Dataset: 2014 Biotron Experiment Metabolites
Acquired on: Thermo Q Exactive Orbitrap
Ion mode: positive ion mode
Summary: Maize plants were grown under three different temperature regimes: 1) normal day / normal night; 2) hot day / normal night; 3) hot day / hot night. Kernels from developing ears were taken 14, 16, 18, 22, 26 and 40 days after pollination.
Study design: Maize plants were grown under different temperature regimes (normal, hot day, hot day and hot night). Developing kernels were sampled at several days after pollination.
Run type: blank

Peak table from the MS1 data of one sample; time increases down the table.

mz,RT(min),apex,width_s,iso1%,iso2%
112.040,0.60,1.8e5,4,-,-
170.973,0.60,6.5e4,28,-,-
141.018,0.60,4.0e4,16,-,-
126.999,0.60,4.0e5,23,-,-
93.045,0.60,4.0e4,20,-,-
210.951,0.60,3.8e4,13,-,-
213.185,0.60,3.8e4,4,-,-
153.956,0.61,1.0e5,27,-,-
147.990,0.61,4.3e4,19,-,-
177.957,0.61,3.9e4,10,-,-
167.977,0.62,1.9e5,34,-,-
141.014,0.62,8.9e4,25,-,-
158.977,0.62,8.8e4,22,-,-
118.962,0.62,6.3e4,20,-,-
117.967,0.62,5.0e4,19,-,-
235.962,0.62,3.7e4,6,-,-
176.981,0.62,9.8e4,22,-,-
99.004,0.63,2.7e5,23,-,-
200.947,0.63,8.5e4,24,-,-
169.009,0.63,4.8e4,20,-,-
218.958,0.63,3.7e4,11,-,-
112.040,0.64,1.6e5,35,-,-
115.971,0.64,5.6e4,22,-,-
92.524,0.64,3.8e4,3,-,-
98.985,0.64,2.7e5,30,-,-
104.524,0.65,9.8e4,3,-,-
93.016,0.65,7.6e4,9,-,-
106.993,0.65,5.6e4,24,-,-
196.933,0.65,5.0e4,21,-,-
156.043,0.65,1.4e5,36,-,-
141.072,0.65,7.2e4,36,-,-
194.944,0.65,5.0e4,15,-,-
164.079,0.65,4.1e4,4,-,-
140.982,0.66,9.2e4,36,-,-
135.946,0.66,7.7e4,28,-,-
163.941,0.66,4.9e4,11,-,-
142.962,0.66,3.6e4,3,-,-
110.009,0.67,3.2e5,3,13,13
124.015,0.67,2.6e5,29,-,-
144.961,0.67,2.2e5,20,-,-
101.000,0.67,1.4e5,22,-,-
148.028,0.67,9.0e4,3,-,-
132.014,0.67,7.3e4,3,-,-
181.988,0.67,4.7e4,11,-,-
155.030,0.67,4.5e4,2,-,-
197.041,0.67,4.0e4,2,-,-
239.935,0.67,3.9e4,12,-,-
123.014,0.67,3.4e5,3,-,-
164.948,0.67,3.4e5,23,-,-
151.009,0.67,2.6e5,3,14,-
169.046,0.67,2.4e5,3,-,-
132.999,0.67,2.4e5,3,-,-
129.021,0.67,1.9e5,3,-,-
86.993,0.67,1.4e5,3,-,-
156.014,0.67,1.3e5,3,-,-
174.025,0.67,1.3e5,3,-,-
163.965,0.67,8.9e4,30,-,-
172.953,0.67,6.9e4,26,-,-
114.971,0.67,6.4e4,23,-,-
184.970,0.67,6.2e4,3,-,-
164.041,0.67,5.9e4,3,-,-
125.012,0.67,4.7e4,2,-,-
134.996,0.67,4.6e4,2,-,-
142.035,0.67,4.4e4,2,-,-
207.986,0.67,4.3e4,2,-,-
216.951,0.67,4.3e4,3,-,-
187.057,0.67,4.0e4,2,-,-
187.964,0.68,1.6e5,26,-,-
152.998,0.68,1.5e5,21,-,-
157.974,0.68,1.5e5,32,-,-
125.003,0.68,1.4e5,22,-,-
134.987,0.68,7.9e4,23,-,-
158.972,0.68,7.6e4,33,-,-
167.964,0.68,7.3e4,3,-,-
158.013,0.68,6.5e4,30,-,-
134.958,0.68,6.5e4,25,-,-
146.938,0.68,6.2e4,25,-,-
256.908,0.68,6.0e4,24,-,-
144.948,0.68,5.3e4,3,-,-
149.953,0.68,4.8e4,3,-,-
135.957,0.68,4.8e4,2,-,-
202.980,0.68,4.4e4,2,-,-
144.992,0.68,3.9e4,10,-,-
147.014,0.68,3.9e4,2,-,-
169.961,0.68,3.8e4,1,-,-
190.979,0.68,4.7e4,3,-,-
181.951,0.68,4.2e4,9,-,-
232.928,0.70,1.0e5,4,-,-
214.918,0.70,4.9e4,3,-,-
204.919,0.70,4.1e4,11,-,-
282.905,0.70,9.2e4,14,-,-
204.957,0.70,7.7e4,6,-,-
298.877,0.70,7.2e4,4,-,-
154.980,0.70,6.5e4,6,-,-
163.133,0.70,4.7e4,246,-,-
177.996,0.71,3.6e4,2,-,-
200.933,0.72,4.4e4,12,-,-
193.974,0.72,3.8e5,7,-,-
288.922,0.72,2.9e5,6,-,-
89.108,0.72,1.5e5,32,-,-
190.108,0.72,5.5e4,42,-,-
200.953,0.72,4.6e4,6,-,-
162.113,0.72,4.5e4,9,-,-
202.107,0.72,4.1e4,6,-,-
142.948,0.73,3.4e5,6,-,-
164.930,0.73,1.5e5,5,-,-
198.957,0.73,9.1e4,6,-,-
294.939,0.73,8.6e4,3,-,-
356.909,0.73,8.5e4,4,-,-
362.926,0.73,4.4e4,2,-,-
236.907,0.74,2.0e5,7,-,-
127.084,0.74,1.8e5,5,-,-
304.894,0.74,8.9e4,6,-,-
124.097,0.74,8.8e4,8,-,-
80.949,0.74,4.4e4,8,-,-
176.128,0.74,4.3e4,10,-,-
105.103,0.74,1.1e5,6,-,-
196.962,0.74,4.0e4,5,-,-
162.076,0.74,3.9e4,8,-,-
152.128,0.75,7.3e4,30,-,-
204.123,0.75,4.1e4,9,-,-
148.097,0.76,4.6e4,8,-,-
168.920,0.76,1.6e5,8,-,-
175.144,0.76,1.1e5,6,-,-
209.946,0.76,1.0e5,8,-,-
186.930,0.76,6.9e4,9,-,-
126.028,0.76,5.3e4,7,-,-
218.915,0.76,5.0e4,9,-,-
244.915,0.76,3.9e4,6,-,-
350.893,0.76,3.7e4,7,-,-
164.079,0.77,6.7e4,6,-,-
250.939,0.79,3.8e4,8,-,-
135.102,0.80,2.3e5,268,-,-
248.900,0.80,9.5e4,10,-,-
271.917,0.80,5.8e4,11,-,-
222.929,0.80,5.0e4,109,-,-
176.140,0.82,1.4e5,3,-,-
160.970,0.82,4.4e4,9,-,-
126.055,0.83,2.2e5,69,-,-
140.071,0.83,6.0e4,9,-,-
81.045,0.83,5.4e4,11,-,-
162.998,0.84,7.5e4,6,-,-
121.065,0.84,4.7e4,121,-,-
164.948,0.84,3.5e5,9,-,-
87.045,0.84,2.0e5,224,-,-
129.982,0.84,5.2e4,69,-,-
83.050,0.84,5.0e4,121,-,-
117.967,0.84,4.6e4,6,-,-
138.034,0.84,4.3e4,8,-,-
142.962,0.84,4.2e4,11,-,-
116.053,0.84,3.7e4,5,-,-
122.020,0.85,3.9e5,8,-,-
124.015,0.85,2.0e5,7,-,-
157.993,0.85,1.9e5,6,-,-
154.993,0.85,9.0e4,7,-,-
114.971,0.85,5.7e4,7,-,-
181.951,0.85,5.0e4,8,-,-
159.989,0.85,3.7e4,4,-,-
120.024,0.85,1.6e5,8,-,-
176.981,0.85,1.2e5,7,-,-
101.035,0.85,9.9e4,157,-,-
139.039,0.85,8.9e4,235,-,-
134.958,0.85,8.0e4,8,-,-
137.987,0.85,7.3e4,6,-,-
93.016,0.85,5.6e4,8,-,-
116.948,0.85,5.1e4,8,-,-
102.021,0.85,5.0e4,6,-,-
126.999,0.86,4.6e5,7,-,-
99.004,0.86,2.9e5,7,-,-
106.993,0.86,5.7e4,8,-,-
135.957,0.86,3.6e4,8,-,-
144.961,0.87,2.2e5,6,-,-
125.003,0.87,1.4e5,8,-,-
141.978,0.87,1.3e5,6,-,-
134.987,0.87,8.8e4,7,-,-
199.997,0.87,6.3e4,7,-,-
115.971,0.87,5.3e4,6,-,-
194.944,0.87,4.9e4,6,-,-
143.978,0.87,3.9e4,6,-,-
85.029,0.87,1.9e5,149,-,-
167.977,0.87,1.6e5,6,-,-
101.000,0.87,1.3e5,6,-,-
138.986,0.87,7.4e4,6,-,-
196.933,0.87,4.6e4,7,-,-
151.009,0.88,3.6e4,6,-,-
152.998,0.89,1.8e5,8,-,-
96.043,0.89,1.2e5,116,-,-
97.008,0.89,9.4e4,7,-,-
118.962,0.89,6.1e4,5,-,-
218.186,0.89,4.9e4,3,-,-
154.964,0.89,4.4e4,5,-,-
158.962,0.89,1.6e5,8,-,-
176.972,0.89,1.5e5,9,-,-
153.956,0.89,1.2e5,8,-,-
123.045,0.89,1.0e5,234,-,-
181.993,0.89,9.6e4,6,-,-
135.946,0.89,9.5e4,8,-,-
186.956,0.89,8.8e4,11,-,-
163.941,0.89,6.1e4,8,-,-
125.961,0.89,3.7e4,7,-,-
153.998,0.90,3.5e5,1,-,-
158.977,0.90,1.6e5,5,-,-
122.035,0.90,4.0e4,12,-,-
202.191,0.90,3.7e5,2,-,-
115.039,0.91,1.4e5,235,-,-
210.024,0.91,1.1e5,13,-,-
167.972,0.91,1.1e5,14,-,-
139.050,0.91,7.2e4,12,-,-
170.997,0.91,5.1e4,14,-,-
154.982,0.91,4.8e4,12,-,-
194.013,0.91,4.7e4,3,-,-
174.989,0.91,4.6e4,14,-,-
195.012,0.91,4.3e4,3,-,-
196.009,0.92,4.7e5,12,-,-
163.977,0.92,3.3e5,7,-,-
149.003,0.92,2.6e5,8,-,-
76.040,0.92,1.7e5,235,-,-
190.988,0.92,1.6e5,10,-,-
213.019,0.92,1.6e5,17,-,-
181.988,0.92,1.6e5,9,-,-
205.003,0.92,1.6e5,3,-,-
178.964,0.92,1.5e5,9,-,-
149.961,0.92,1.5e5,13,-,-
214.004,0.92,1.1e5,5,-,-
113.035,0.92,1.0e5,121,-,-
181.002,0.92,1.0e5,8,-,-
201.024,0.92,9.5e4,8,-,-
181.033,0.92,7.9e4,9,-,-
145.050,0.92,7.9e4,234,-,-
140.034,0.92,5.4e4,121,-,-
185.013,0.92,5.0e4,9,-,-
160.013,0.92,4.7e4,9,-,-
186.012,0.92,4.5e4,9,-,-
125.046,0.92,4.3e4,54,-,-
204.967,0.92,3.7e4,10,-,-
196.003,0.92,7.8e4,5,-,-
123.004,0.92,6.9e4,11,-,-
191.972,0.92,5.5e4,9,-,-
172.033,0.92,4.1e4,6,-,-
190.029,0.93,1.0e5,8,-,-
204.018,0.93,6.1e4,7,-,-
126.028,0.93,5.4e4,9,-,-
173.029,0.94,4.2e5,7,-,-
162.992,0.94,3.0e5,8,-,-
214.019,0.94,9.8e4,10,-,-
186.993,0.94,9.2e4,11,-,-
139.050,0.94,7.2e4,4,-,-
183.029,0.94,6.1e4,8,-,-
218.984,0.94,5.1e4,23,-,-
116.986,0.94,4.6e5,8,-,-
129.031,0.94,3.9e5,7,-,-
164.030,0.94,3.7e5,10,-,-
164.985,0.94,2.9e5,7,-,-
138.031,0.94,2.1e5,10,-,-
200.040,0.94,1.1e5,7,-,-
181.029,0.94,9.8e4,6,-,-
180.034,0.94,9.3e4,8,-,-
175.985,0.94,8.1e4,10,-,-
153.034,0.94,6.9e4,7,-,-
149.012,0.94,6.7e4,6,-,-
171.034,0.94,4.8e4,6,-,-
107.061,0.94,4.5e4,98,-,-
139.019,0.95,1.6e5,12,-,-
168.025,0.95,1.4e5,67,-,-
127.087,0.95,7.6e4,57,-,-
142.035,0.95,6.0e4,8,-,-
121.008,0.95,9.5e4,12,-,-
165.042,0.95,6.9e4,24,-,-
153.007,0.95,5.6e4,8,-,-
159.138,0.95,3.8e4,10,-,-
156.042,0.96,1.7e5,230,-,-
191.995,0.96,1.1e5,8,-,-
108.045,0.96,5.7e4,17,-,-
166.029,0.96,5.2e4,62,-,-
132.959,0.97,3.8e5,10,-,-
127.035,0.97,3.7e5,7,-,-
200.996,0.97,3.4e5,24,-,-
176.023,0.97,1.7e5,7,-,-
154.046,0.97,1.6e5,8,-,-
161.009,0.97,1.4e5,9,-,-
125.039,0.97,1.3e5,7,-,-
188.020,0.97,1.1e5,8,-,-
205.012,0.97,8.4e4,7,-,-
163.018,0.97,8.1e4,9,-,-
182.040,0.97,7.8e4,8,-,-
190.996,0.97,7.6e4,12,-,-
169.046,0.97,7.5e4,8,-,-
174.616,0.97,4.2e4,10,-,-
75.045,0.97,3.9e4,9,-,-
204.919,0.97,3.9e4,83,-,-
233.966,0.97,3.8e4,170,-,-
273.955,0.97,3.8e4,5,-,-
219.006,0.97,3.8e4,6,-,-
213.979,0.97,3.6e4,6,-,-
111.024,0.97,1.3e5,9,-,-
163.046,0.97,1.0e5,15,-,-
214.012,0.97,3.7e4,6,-,-
203.034,0.98,1.1e5,8,-,-
134.039,0.98,1.1e5,9,-,-
108.537,0.98,8.0e4,9,-,-
211.984,0.98,8.0e4,9,-,-
152.050,0.98,6.5e4,7,-,-
202.996,0.98,5.5e4,25,-,-
181.056,0.98,4.6e4,6,-,-
177.980,0.99,3.0e5,106,-,-
170.009,0.99,2.8e5,11,-,-
86.026,0.99,2.5e5,5,-,-
95.032,0.99,2.5e5,8,-,-
97.029,0.99,1.6e5,116,-,-
113.020,0.99,3.1e5,11,-,-
136.035,0.99,3.0e5,9,-,-
186.024,0.99,1.9e5,10,-,-
115.015,0.99,1.7e5,12,-,-
157.018,0.99,5.5e4,9,-,-
224.964,1.00,4.1e4,12,-,-
158.017,1.00,4.5e4,9,-,-
111.040,1.01,3.2e5,2,-,-
97.534,1.01,3.0e5,7,-,-
86.026,1.01,2.3e5,3,-,-
106.540,1.01,1.5e5,7,-,-
104.524,1.01,1.2e5,3,-,-
138.034,1.01,5.2e4,30,-,-
164.079,1.01,4.7e4,181,-,-
167.017,1.04,4.8e4,5,-,-
146.993,1.06,8.3e4,10,-,-
166.018,1.06,6.0e4,13,-,-
169.014,1.06,5.4e4,11,-,-
171.996,1.06,4.4e4,7,-,-
143.002,1.06,4.3e4,7,-,-
144.998,1.08,4.1e5,9,-,-
140.030,1.08,1.1e5,92,-,-
174.004,1.08,3.7e4,11,-,-
153.002,1.09,3.9e4,8,-,-
204.967,1.09,5.3e4,12,-,-
213.979,1.09,4.4e4,3,-,-
200.003,1.10,3.6e4,7,-,-
172.009,1.11,1.1e5,12,-,-
155.994,1.12,1.2e5,10,-,-
128.987,1.13,4.9e4,9,-,-
129.986,1.13,4.2e4,8,-,-
130.982,1.14,4.8e5,9,-,-
154.998,1.14,4.2e4,6,-,-
148.039,1.14,3.7e4,64,-,-
139.050,1.14,6.3e4,13,-,-
132.978,1.14,5.6e4,9,-,-
152.003,1.14,4.8e4,9,-,-
100.059,1.16,4.7e4,141,-,-
125.024,1.17,6.7e4,235,-,-
182.959,1.17,5.9e4,1,-,-
90.513,1.19,3.8e4,4,-,-
91.028,1.20,1.1e5,5,-,-
111.040,1.21,1.8e5,3,-,-
122.548,1.21,6.2e4,2,-,-
88.526,1.21,4.9e4,50,-,-
174.616,1.21,4.0e4,6,-,-
139.050,1.22,5.1e4,3,-,-
112.040,1.24,1.1e5,36,-,-
124.037,1.24,8.0e4,235,-,-
103.040,1.24,6.2e4,234,-,-
108.045,1.25,4.7e4,6,-,-
159.989,1.25,3.7e4,106,-,-
194.982,1.26,3.8e4,12,-,-
157.050,1.27,1.4e5,229,-,-
139.050,1.27,5.8e4,4,-,-
142.026,1.28,7.4e4,224,-,-
137.060,1.28,4.2e4,14,-,-
105.045,1.28,3.9e4,37,-,-
157.993,1.30,1.8e5,119,-,-
145.035,1.30,1.3e5,224,-,-
162.998,1.31,9.4e4,211,-,-
204.967,1.31,3.9e4,5,-,-
110.009,1.31,3.6e4,235,-,-
195.977,1.31,6.2e4,190,-,-
118.964,1.31,3.7e4,2,-,-
147.031,1.33,8.3e4,234,-,-
143.978,1.33,4.2e4,66,-,-
130.008,1.34,1.2e5,234,-,-
139.050,1.34,5.6e4,5,-,-
108.045,1.40,4.8e4,6,-,-
125.961,1.40,4.3e4,20,-,-
122.035,1.41,3.7e4,60,-,-
208.005,1.45,5.9e4,7,-,-
139.050,1.45,5.5e4,4,-,-
141.014,1.46,3.7e5,10,-,-
155.975,1.46,2.3e5,9,-,-
197.001,1.46,1.4e5,9,-,-
178.964,1.46,1.2e5,11,-,-
158.013,1.46,1.1e5,9,-,-
181.029,1.46,1.0e5,6,-,-
195.969,1.46,9.3e4,233,-,-
149.961,1.46,8.0e4,6,-,-
191.972,1.46,6.9e4,4,-,-
146.020,1.46,6.6e4,9,-,-
168.016,1.46,5.6e4,212,-,-
201.980,1.46,4.8e4,11,-,-
156.982,1.46,4.6e4,8,-,-
123.004,1.46,4.3e4,10,-,-
270.924,1.46,4.2e4,9,-,-
158.977,1.46,4.0e5,9,-,-
164.030,1.46,3.2e5,10,-,-
